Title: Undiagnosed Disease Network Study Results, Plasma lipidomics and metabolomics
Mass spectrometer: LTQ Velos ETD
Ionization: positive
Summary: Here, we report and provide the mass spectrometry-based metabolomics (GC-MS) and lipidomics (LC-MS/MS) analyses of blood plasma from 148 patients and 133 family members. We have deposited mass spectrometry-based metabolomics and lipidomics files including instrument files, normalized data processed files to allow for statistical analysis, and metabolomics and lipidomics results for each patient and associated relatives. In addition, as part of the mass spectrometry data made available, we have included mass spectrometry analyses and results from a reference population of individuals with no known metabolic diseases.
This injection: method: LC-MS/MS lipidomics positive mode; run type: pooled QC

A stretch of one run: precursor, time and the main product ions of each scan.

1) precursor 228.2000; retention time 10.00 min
 ProductMz         RA
=====================
   95.1316       0.03
  115.1044       0.03
  128.8588       0.04
  151.1233       0.03
  168.0857       0.06
  169.1053       0.07
  170.1257       0.21
  175.1556       0.30
  182.0989       0.04
  186.1736       0.03
  193.1139       0.71
  210.1870       0.33
  211.1466       1.00

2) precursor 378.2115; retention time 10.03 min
 ProductMz         RA
=====================
   97.0814       0.17
   99.0529       0.25
  101.1157       0.13
  111.0008       0.07
  113.1269       0.16
  115.0178       0.13
  123.1320       0.11
  141.0940       0.21
  157.0955       0.14
  171.2087       0.06
  248.1569       0.14
  318.2931       0.09
  342.3913       0.11
  343.1916       0.08
  359.4026       0.08
  360.2640       0.55
  361.2311       0.40
  378.2152       1.00

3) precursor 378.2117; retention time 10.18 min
 ProductMz         RA
=====================
   95.1317       0.12
   97.1058       0.29
   99.1064       0.52
  101.0731       0.22
  111.0467       0.13
  113.0955       0.36
  115.0431       0.54
  123.1196       0.24
  141.0979       0.20
  142.0631       0.12
  155.1642       0.15
  157.1196       0.45
  231.0663       0.19
  248.0333       0.41
  318.1212       0.17
  343.2796       0.14
  360.2885       1.00
  361.2160       0.89

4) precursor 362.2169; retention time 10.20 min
 ProductMz         RA
=====================
   95.0317       0.06
   97.0971       0.15
   99.0160       0.18
  101.0562       0.10
  111.0539       0.06
  113.0747       0.18
  115.1207       0.07
  123.1036       0.12
  157.0904       0.14
  232.2617       0.05
  271.1705       0.05
  285.0442       0.07
  302.1407       0.08
  311.2051       0.05
  326.1595       0.05
  327.2626       0.08
  344.2203       0.40
  345.1408       1.00

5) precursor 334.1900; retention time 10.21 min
 ProductMz         RA
=====================
   97.1236       0.31
   99.0544       0.24
  101.0805       0.26
  109.0896       0.12
  113.1365       0.32
  115.1396       0.22
  123.1190       0.18
  131.1018       0.12
  149.0946       0.16
  157.1618       0.26
  169.1124       0.36
  171.0856       0.38
  215.1634       0.12
  271.2184       0.17
  274.2367       0.17
  299.1376       0.15
  316.2728       0.64
  317.1762       1.00

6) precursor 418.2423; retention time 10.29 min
 ProductMz         RA
=====================
  123.0668       0.06
  227.1324       0.05
  265.2455       0.07
  275.3158       0.06
  305.2325       0.06
  319.2138       0.07
  331.2770       0.10
  335.2320       0.05
  359.1403       0.21
  361.2078       0.12
  363.1966       0.20
  373.4250       0.09
  383.3235       0.14
  384.2315       0.07
  391.4478       0.07
  400.4092       0.06
  401.3317       1.00
  402.2140       0.25

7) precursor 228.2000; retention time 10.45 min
 ProductMz         RA
=====================
   97.1160       0.04
  175.1878       0.37
  193.1771       0.81
  210.2181       0.17
  211.1853       1.00

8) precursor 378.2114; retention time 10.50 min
 ProductMz         RA
=====================
   85.0733       0.14
   98.9690       0.57
  101.1117       0.17
  111.1206       0.16
  113.0893       0.40
  115.0937       0.43
  123.1368       0.30
  141.1051       0.29
  157.0014       0.34
  171.1371       0.16
  231.1603       0.16
  248.1907       0.42
  318.1893       0.22
  342.3038       0.14
  343.2367       0.23
  359.2720       0.16
  360.2877       1.00
  361.2407       0.77

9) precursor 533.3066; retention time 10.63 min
 ProductMz         RA
=====================
  279.2448       0.05
  293.1884       0.05
  375.3962       0.05
  401.4360       0.06
  403.3308       0.13
  445.3008       0.09
  459.3752       0.07
  473.2884       0.21
  475.2869       0.19
  487.4869       0.08
  489.2288       0.07
  497.4223       0.30
  498.3799       0.08
  514.5599       0.08
  515.4738       1.00
  516.3135       0.21
  524.8292       0.34
  525.4558       0.06

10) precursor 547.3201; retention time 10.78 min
 ProductMz         RA
=====================
  309.2318       0.06
  361.3690       0.06
  417.3658       0.14
  459.2083       0.15
  473.2711       0.05
  485.3666       0.07
  487.3581       0.24
  488.5360       0.04
  489.2876       0.10
  501.4590       0.06
  503.3572       0.09
  510.8419       0.05
  511.5958       0.09
  512.4484       0.11
  528.6187       0.30
  529.4966       1.00
  530.4492       0.47
  538.5831       0.05

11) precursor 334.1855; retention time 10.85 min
 ProductMz         RA
=====================
   97.0902       0.37
   99.1112       0.21
  109.1103       0.12
  111.1393       0.14
  113.1224       0.24
  115.1474       0.19
  123.0609       0.10
  149.1014       0.12
  157.1230       0.19
  167.0522       0.12
  169.0780       0.23
  171.0667       0.31
  204.0725       0.10
  215.2427       0.12
  274.2067       0.14
  299.2168       0.24
  316.1270       0.78
  317.1136       1.00

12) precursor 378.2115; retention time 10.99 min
 ProductMz         RA
=====================
   93.1030       0.09
   97.1262       0.29
   99.0816       0.56
  113.1201       0.32
  115.1452       0.36
  123.0697       0.28
  137.1109       0.09
  141.0051       0.25
  142.1692       0.11
  155.1074       0.13
  157.1439       0.30
  248.2189       0.28
  290.3362       0.11
  318.1986       0.27
  342.1747       0.09
  359.4260       0.21
  360.2861       1.00
  361.2585       0.79

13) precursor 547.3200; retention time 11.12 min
 ProductMz         RA
=====================
  303.2254       0.06
  357.2206       0.05
  359.2839       0.05
  373.2598       0.05
  417.3821       0.18
  431.2735       0.05
  433.1902       0.05
  447.4234       0.07
  459.1961       0.12
  487.2865       0.23
  489.3970       0.17
  501.5829       0.07
  503.3365       0.08
  512.4329       0.08
  528.6896       0.32
  529.5276       1.00
  530.4219       0.47
  539.2180       0.05

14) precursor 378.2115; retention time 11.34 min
 ProductMz         RA
=====================
   95.1089       0.15
   97.0743       0.48
   99.1219       0.55
  101.1002       0.26
  111.0770       0.26
  113.0955       0.30
  115.0374       0.45
  123.1155       0.19
  141.0817       0.21
  155.1888       0.15
  157.0048       0.40
  248.1632       0.46
  290.2097       0.17
  318.1559       0.19
  342.1432       0.15
  343.1844       0.27
  360.2724       0.96
  361.1967       1.00

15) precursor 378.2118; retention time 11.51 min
 ProductMz         RA
=====================
   97.0791       0.32
   99.0306       0.38
  101.0818       0.20
  111.1508       0.18
  113.0799       0.25
  115.0370       0.40
  141.1717       0.36
  157.0803       0.31
  180.9232       0.12
  231.2004       0.17
  248.1482       0.34
  290.0932       0.14
  318.2966       0.18
  319.2577       0.14
  341.6761       0.14
  342.8861       0.20
  360.1254       1.00
  361.2403       0.82

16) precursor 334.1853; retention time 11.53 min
 ProductMz         RA
=====================
  101.0828       0.28
  111.1210       0.10
  113.1166       0.26
  115.1359       0.26
  131.1044       0.09
  149.0748       0.20
  157.1696       0.21
  167.0042       0.10
  169.1267       0.18
  171.2149       0.21
  204.1461       0.08
  220.1484       0.08
  257.2146       0.12
  274.2498       0.14
  276.2425       0.08
  299.2265       0.22
  316.3077       0.69
  317.2763       1.00

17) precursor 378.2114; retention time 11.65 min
 ProductMz         RA
=====================
   97.0363       0.34
   99.0720       0.57
  101.0467       0.22
  113.0864       0.32
  115.0178       0.46
  123.1493       0.30
  125.1415       0.13
  137.0775       0.14
  141.0986       0.22
  142.1367       0.13
  157.1349       0.43
  159.1628       0.10
  248.2185       0.36
  290.2916       0.15
  318.2377       0.25
  343.2482       0.25
  360.1747       1.00
  361.1675       0.79

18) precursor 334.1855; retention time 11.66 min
 ProductMz         RA
=====================
   97.1280       0.29
   99.0961       0.16
  109.0827       0.12
  113.1246       0.25
  115.0933       0.22
  123.1297       0.14
  141.1244       0.09
  149.1182       0.09
  157.1130       0.11
  167.1315       0.18
  169.1092       0.23
  171.0619       0.20
  215.1580       0.15
  274.1310       0.09
  298.2442       0.12
  299.1626       0.13
  316.2656       0.65
  317.1537       1.00

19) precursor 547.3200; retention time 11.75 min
 ProductMz         RA
=====================
  255.2410       0.04
  417.2238       0.21
  433.2301       0.07
  443.3256       0.04
  447.2521       0.04
  459.3149       0.08
  473.3298       0.06
  485.4601       0.08
  487.2554       0.22
  489.3260       0.14
  501.4172       0.05
  503.3044       0.10
  511.4754       0.06
  512.4253       0.09
  528.6169       0.30
  529.4447       1.00
  530.3281       0.28
  538.2850       0.05

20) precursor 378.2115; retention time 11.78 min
 ProductMz         RA
=====================
   99.1145       0.65
  101.1398       0.32
  111.1460       0.26
  113.0279       0.30
  131.0580       0.09
  141.1456       0.34
  142.1782       0.14
  157.0261       0.41
  159.1376       0.13
  217.0997       0.09
  248.2898       0.26
  290.2572       0.09
  311.2145       0.14
  318.2191       0.19
  336.6798       0.11
  343.2751       0.19
  360.2834       1.00
  361.1869       0.80

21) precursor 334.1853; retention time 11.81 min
 ProductMz         RA
=====================
   97.0857       0.34
  101.0769       0.30
  109.0637       0.14
  111.0705       0.12
  113.1167       0.23
  115.0502       0.18
  123.1488       0.16
  125.1059       0.13
  149.1018       0.17
  157.1641       0.20
  169.0728       0.27
  171.1935       0.32
  215.0812       0.16
  274.2494       0.18
  288.2143       0.14
  299.2078       0.21
  316.3002       0.63
  317.2495       1.00

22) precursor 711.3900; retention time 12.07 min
 ProductMz         RA
=====================
  341.3011       0.09
  353.2455       0.08
  381.2220       0.07
  385.4382       0.12
  393.2167       0.06
  459.3663       0.09
  467.3687       0.08
  523.4320       0.09
  581.4510       0.21
  597.3137       0.08
  623.4724       0.16
  651.4493       0.17
  653.4380       1.00
  667.4965       0.11
  676.4730       0.08
  692.5464       0.07
  693.5331       0.32
  694.4663       0.17

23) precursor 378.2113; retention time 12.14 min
 ProductMz         RA
=====================
   95.1303       0.19
   99.0502       0.57
  101.1335       0.19
  109.1111       0.13
  111.1298       0.26
  113.0775       0.31
  115.0733       0.34
  123.1067       0.24
  141.1535       0.23
  142.1327       0.12
  173.0959       0.10
  195.1754       0.09
  248.1451       0.34
  318.2243       0.30
  343.2551       0.19
  359.2214       0.13
  360.2504       1.00
  361.1970       0.78

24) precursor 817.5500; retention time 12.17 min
 ProductMz         RA
=====================
  219.2070       0.08
  576.3027       0.71
  631.5253       0.10
  632.3885       1.00
  688.3677       0.26

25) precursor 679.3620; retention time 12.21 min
 ProductMz         RA
=====================
  291.1525       0.16
  312.1443       0.19
  335.2180       0.17
  343.2399       0.18
  363.1992       0.15
  407.1935       0.22
  437.1105       0.20
  523.3439       0.19
  549.2947       0.57
  591.3550       0.31
  605.4263       0.56
  617.5723       0.19
  619.3698       0.59
  621.3785       0.31
  623.3710       0.23
  649.3447       0.28
  661.4590       1.00
  662.4808       0.55

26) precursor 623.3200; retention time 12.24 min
 ProductMz         RA
=====================
  147.1168       0.07
  148.1200       0.04
  189.1635       0.03
  223.0516       0.02
  239.0470       0.03
  244.9972       0.07
  295.1093       0.04
  296.1126       0.03
  321.0284       0.03
  377.0908       0.07
  378.0947       0.06
  433.1535       0.40
  434.1571       0.60
  435.1596       0.11
  510.1878       0.02
  566.2512       0.03
  623.3160       1.00

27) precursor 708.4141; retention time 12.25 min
 ProductMz         RA
=====================
  434.3084       0.08
  578.5630       0.07
  587.3155       0.06
  621.4330       1.00
  623.4203       0.11
  627.8995       0.08
  633.5494       0.12
  647.5073       0.07
  648.3518       0.13
  650.5824       0.09
  655.2556       0.07
  663.5479       0.07
  673.5303       0.07
  678.6420       0.06
  689.7452       0.12
  690.4980       0.15
  691.4500       0.31
  702.9399       0.07

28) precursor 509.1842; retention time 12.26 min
 ProductMz         RA
=====================
  223.0508       0.12
  279.1010       0.08
  397.0199       0.04
  453.1041       1.00
  460.1290       0.06

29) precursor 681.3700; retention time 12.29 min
 ProductMz         RA
=====================
  262.3039       0.19
  321.2393       0.06
  379.3248       0.07
  451.0681       0.08
  477.1912       0.07
  493.2707       0.09
  500.5933       0.20
  501.5717       0.07
  518.5366       0.08
  551.4235       0.16
  567.2367       0.06
  593.5037       0.11
  621.3701       0.41
  622.4225       1.00
  623.5268       0.07
  639.3599       0.09
  663.5095       0.20
  673.0040       0.19

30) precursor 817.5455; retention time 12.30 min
 ProductMz         RA
=====================
  219.1270       0.07
  576.2439       0.58
  632.2687       1.00
  688.2982       0.25
